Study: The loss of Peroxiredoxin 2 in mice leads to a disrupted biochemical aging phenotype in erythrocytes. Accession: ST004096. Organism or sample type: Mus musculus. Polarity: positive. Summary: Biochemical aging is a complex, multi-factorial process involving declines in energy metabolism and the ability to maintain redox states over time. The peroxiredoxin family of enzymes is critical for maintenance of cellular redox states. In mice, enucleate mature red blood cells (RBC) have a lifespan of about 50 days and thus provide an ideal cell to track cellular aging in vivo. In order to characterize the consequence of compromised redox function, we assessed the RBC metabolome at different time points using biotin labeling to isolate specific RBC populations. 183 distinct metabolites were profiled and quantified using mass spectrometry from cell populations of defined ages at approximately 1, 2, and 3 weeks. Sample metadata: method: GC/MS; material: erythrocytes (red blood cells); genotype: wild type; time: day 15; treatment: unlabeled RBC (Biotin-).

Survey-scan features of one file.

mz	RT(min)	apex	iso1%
125.1	7.25	6.1e4	-
112.1	7.26	1.1e5	-
72.5	7.28	1.6e5	-
208.1	7.28	1.5e5	-
58.1	7.28	8.8e4	-
96.0	7.28	6.7e4	-
374.0	7.29	6.1e4	-
373.3	7.30	1.0e5	-
373.0	7.30	7.8e4	-
281.9	7.30	6.7e4	-
120.1	7.30	6.5e4	-
85.9	7.30	6.0e4	-
146.5	7.31	1.1e5	-
206.6	7.32	1.3e5	-
148.1	7.32	9.8e4	-
114.3	7.32	7.7e4	-
270.2	7.33	9.1e4	-
56.1	7.33	8.2e4	-
269.3	7.33	6.4e4	-
59.1	7.33	6.3e4	-
72.4	7.35	1.4e5	-
86.2	7.35	1.2e5	-
85.9	7.36	6.7e4	-
131.2	7.36	6.0e4	-
188.1	7.37	6.2e4	-
132.9	7.38	7.5e4	-
245.3	7.39	6.8e4	-
99.2	7.39	6.0e4	-
244.2	7.39	1.2e5	-
70.2	7.39	7.3e4	-
149.1	7.40	6.2e4	-
131.1	7.41	6.6e4	-
124.9	7.41	1.4e5	-
56.1	7.41	8.4e4	-
206.3	7.43	1.0e5	-
66.1	7.44	6.2e4	-
72.1	7.45	8.0e4	-
191.1	7.46	7.4e4	-
149.0	7.46	7.0e4	-
209.1	7.48	1.0e5	-
